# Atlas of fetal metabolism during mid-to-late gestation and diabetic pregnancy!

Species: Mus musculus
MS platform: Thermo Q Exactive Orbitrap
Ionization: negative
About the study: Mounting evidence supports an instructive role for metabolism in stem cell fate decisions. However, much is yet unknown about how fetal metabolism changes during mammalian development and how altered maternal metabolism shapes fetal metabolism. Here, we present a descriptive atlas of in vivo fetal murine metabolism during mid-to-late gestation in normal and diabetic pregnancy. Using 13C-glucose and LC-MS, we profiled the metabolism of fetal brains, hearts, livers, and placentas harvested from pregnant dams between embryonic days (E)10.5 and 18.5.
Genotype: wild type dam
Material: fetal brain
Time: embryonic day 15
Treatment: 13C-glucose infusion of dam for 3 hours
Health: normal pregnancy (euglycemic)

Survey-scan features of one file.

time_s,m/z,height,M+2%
525,219.061,9.4e4,-
525,103.030,9.4e4,-
525,351.099,9.2e4,-
525,303.094,8.5e4,-
525,140.032,8.1e4,-
525,149.026,7.7e4,-
525,488.057,6.5e4,-
525,201.051,5.4e4,-
525,295.081,5.0e4,-
525,350.049,3.6e4,-
525,448.112,3.4e4,-
525,78.939,3.2e4,-
525,317.146,2.9e4,-
525,282.027,2.7e4,-
525,254.053,2.0e4,-
525,178.902,1.5e4,-
528,266.088,2.4e5,-
528,379.007,2.1e5,-
528,140.017,1.9e5,-
528,219.977,1.5e5,-
528,163.024,1.1e5,-
528,140.023,7.1e4,-
528,161.008,7.0e4,-
528,274.140,6.5e4,-
528,179.996,6.1e4,-
528,246.072,4.9e4,-
528,231.027,3.5e4,-
528,248.077,3.3e4,-
528,173.015,2.4e4,-
531,221.059,1.5e5,-
531,259.970,1.3e5,-
531,476.984,1.2e5,-
531,287.994,1.1e5,-
531,297.955,8.4e4,-
531,240.017,6.6e4,-
535,523.997,1.9e5,-
535,672.937,1.7e5,-
535,103.002,1.3e5,-
535,229.011,1.2e5,-
535,574.960,1.2e5,-
535,357.947,1.1e5,-
535,420.020,1.0e5,-
535,455.923,9.1e4,-
535,194.996,8.4e4,-
535,770.914,8.1e4,-
535,284.008,7.8e4,-
535,445.017,7.2e4,-
535,291.012,7.0e4,-
535,217.045,6.6e4,-
535,96.961,6.5e4,-
535,253.997,6.2e4,-
535,283.023,5.9e4,-
535,377.921,4.2e4,-
535,503.161,4.1e4,-
535,182.945,2.7e4,-
538,140.916,2.6e5,-
538,531.918,2.3e5,-
538,433.941,2.3e5,-
538,133.028,2.2e5,-
538,194.974,1.9e5,-
538,320.074,1.5e5,-
538,179.078,1.2e5,-
538,118.950,1.1e5,-
538,122.905,1.0e5,-
538,326.988,9.7e4,-
538,629.895,9.5e4,-
538,396.000,8.0e4,-
538,96.981,6.2e4,-
538,555.864,4.9e4,-
538,210.007,4.6e4,-
538,180.951,3.9e4,-
538,152.926,3.5e4,-
538,208.027,3.0e4,-
541,194.873,2.5e5,-
541,488.876,2.2e5,-
541,179.030,1.7e5,-
541,387.116,1.5e5,-
541,238.893,1.3e5,-
541,195.019,1.3e5,-
541,220.883,1.3e5,-
541,194.953,1.3e5,-
541,182.991,9.9e4,-
541,292.791,9.8e4,-
541,262.002,8.5e4,-
541,292.936,7.7e4,-
541,194.908,6.8e4,-
541,651.877,6.1e4,-
541,176.873,5.9e4,-
541,318.860,5.9e4,-
541,137.939,5.6e4,-
541,399.070,3.9e4,-
541,782.143,3.0e4,-
544,352.889,2.6e5,-
544,71.012,2.6e5,-
544,610.798,2.4e5,-
544,158.924,2.4e5,-
544,280.013,2.2e5,-
544,414.845,2.2e5,-
544,134.057,2.1e5,-
544,432.855,2.1e5,-
544,454.975,2.1e5,-
544,510.859,1.5e5,-
544,135.944,1.4e5,-
544,135.061,1.4e5,-
544,134.010,1.4e5,-
544,133.023,1.4e5,-
544,560.139,1.3e5,-
544,133.020,1.3e5,-
544,182.935,1.1e5,-
544,543.028,1.1e5,-
544,132.991,1.1e5,-
544,308.057,1.1e5,-
544,360.008,1.0e5,-
544,363.019,9.7e4,-
544,133.003,8.9e4,-
544,133.005,8.0e4,-
544,496.862,7.5e4,-
544,336.953,7.1e4,-
544,336.870,6.8e4,-
544,125.023,6.8e4,-
544,96.964,6.8e4,-
544,398.885,6.5e4,-
544,496.931,6.5e4,-
544,196.894,6.3e4,-
544,392.904,6.1e4,-
544,234.000,5.5e4,-
544,136.006,5.0e4,-
544,382.994,4.9e4,-
544,232.979,4.8e4,-
544,225.061,4.8e4,-
544,136.065,4.5e4,-
544,261.037,4.2e4,-
544,311.168,4.1e4,-
544,264.072,4.0e4,-
544,274.980,3.8e4,-
544,102.063,2.5e4,-
547,323.069,2.6e5,-
547,320.066,2.5e5,-
547,96.957,2.5e5,-
547,118.012,2.5e5,-
547,179.028,2.4e5,-
547,236.902,2.3e5,-
547,178.991,2.0e5,-
547,278.030,1.9e5,-
547,231.994,1.9e5,-
547,264.035,1.8e5,-
547,105.018,1.8e5,-
547,274.025,1.6e5,-
547,96.965,1.5e5,-
547,359.119,1.5e5,-
547,262.032,1.5e5,-
547,265.042,1.4e5,-
547,362.012,1.4e5,-
547,232.997,1.4e5,-
547,239.980,1.3e5,-
547,192.050,1.2e5,-
547,367.104,1.2e5,-
547,201.037,1.1e5,-
547,179.120,1.1e5,-
547,275.028,1.1e5,-
547,284.022,1.0e5,-
547,276.031,1.0e5,-
547,324.072,9.4e4,-
547,240.983,9.4e4,-
547,397.079,9.2e4,-
547,237.980,9.1e4,-
547,263.037,8.7e4,-
547,255.912,7.8e4,-
547,374.946,6.8e4,-
547,738.982,6.4e4,-
547,141.018,5.6e4,-
547,239.076,5.4e4,-
547,119.016,5.2e4,-
547,398.954,5.0e4,-
547,256.910,5.0e4,-
547,280.036,4.8e4,-
547,206.066,4.5e4,-
547,179.087,4.5e4,-
547,219.035,4.5e4,-
547,608.834,4.4e4,-
547,351.037,4.1e4,-
547,361.012,4.1e4,-
547,235.013,3.7e4,-
547,601.987,3.6e4,-
547,325.183,2.8e4,-
547,113.023,2.3e4,-
550,299.014,2.1e5,-
550,134.033,2.1e5,-
550,394.066,2.0e5,-
550,179.082,1.8e5,-
550,292.042,1.7e5,-
550,134.011,1.5e5,-
550,269.977,1.4e5,-
550,396.991,1.4e5,-
550,134.978,1.3e5,-
550,133.034,1.2e5,-
550,312.977,1.2e5,-
550,314.880,1.1e5,-
550,316.953,1.1e5,-
550,293.046,1.0e5,-
